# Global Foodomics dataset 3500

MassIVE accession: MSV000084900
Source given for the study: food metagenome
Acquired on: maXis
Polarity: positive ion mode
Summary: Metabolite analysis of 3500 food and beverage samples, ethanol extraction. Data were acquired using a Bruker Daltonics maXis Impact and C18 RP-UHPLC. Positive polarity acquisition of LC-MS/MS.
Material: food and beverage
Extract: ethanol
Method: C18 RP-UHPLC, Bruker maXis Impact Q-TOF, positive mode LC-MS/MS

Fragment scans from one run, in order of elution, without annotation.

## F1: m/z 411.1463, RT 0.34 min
m=136.0623 i=34
m=203.0217 i=56
m=203.0527 i=642
m=204.0556 i=60
m=205.0530 i=44
m=231.0826 i=1000
m=232.0860 i=129
m=268.1048 i=38

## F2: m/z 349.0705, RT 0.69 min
m=123.0212 i=43
m=149.0014 i=234
m=151.0515 i=57
m=177.0341 i=175
m=185.0415 i=1000
m=186.0439 i=111
m=203.0497 i=55
m=205.0296 i=209
m=205.0646 i=59
m=223.0370 i=42

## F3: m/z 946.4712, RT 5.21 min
m=119.0847 i=119
m=325.1088 i=102
m=767.4188 i=260
m=768.4330 i=170
m=946.4772 i=1000

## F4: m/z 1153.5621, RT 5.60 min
m=85.0290 i=83
m=129.0536 i=89
m=147.0644 i=132
m=195.0638 i=166
m=213.0746 i=252
m=231.0856 i=1000
m=232.0869 i=124
m=255.0837 i=97
m=341.1280 i=83
m=377.1438 i=198

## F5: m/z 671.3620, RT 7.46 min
m=167.0310 i=37
m=273.0952 i=27
m=287.1084 i=148
m=288.1157 i=25
m=407.2385 i=669
m=408.2442 i=187
m=409.2449 i=23
m=421.2575 i=28
m=425.2463 i=70
m=671.3626 i=1000

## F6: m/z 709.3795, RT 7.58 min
m=287.1099 i=215
m=288.1120 i=35
m=445.2565 i=714
m=446.2568 i=169
m=447.2633 i=33
m=463.2634 i=64
m=709.3792 i=1000

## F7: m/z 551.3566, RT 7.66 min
m=551.3576 i=1000

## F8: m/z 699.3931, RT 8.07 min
m=287.1093 i=140
m=435.2721 i=527
m=436.2725 i=100
m=453.2831 i=70
m=699.3918 i=1000

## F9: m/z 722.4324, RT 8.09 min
m=97.0277 i=615
m=127.0380 i=550
m=139.0391 i=399
m=145.0488 i=188
m=237.2222 i=493
m=287.1073 i=232
m=441.2803 i=314
m=463.2688 i=793
m=481.2752 i=1000

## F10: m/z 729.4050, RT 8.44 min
m=287.1094 i=42
m=465.2802 i=100
m=466.2814 i=32
m=483.2914 i=110
m=484.2879 i=42
m=563.3729 i=34
m=727.4288 i=37
m=729.4024 i=1000

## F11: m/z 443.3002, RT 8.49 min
m=95.0867 i=153
m=97.0277 i=1000
m=98.0306 i=62
m=109.0275 i=143
m=109.1022 i=109
m=127.0377 i=547
m=221.2210 i=54
m=239.2396 i=119

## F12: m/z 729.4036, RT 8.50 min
m=167.0305 i=22
m=269.1032 i=6
m=287.1093 i=18
m=465.2381 i=9
m=465.2806 i=64
m=466.2850 i=13
m=483.2919 i=112
m=484.3007 i=29
m=727.3893 i=6
m=729.4033 i=1000
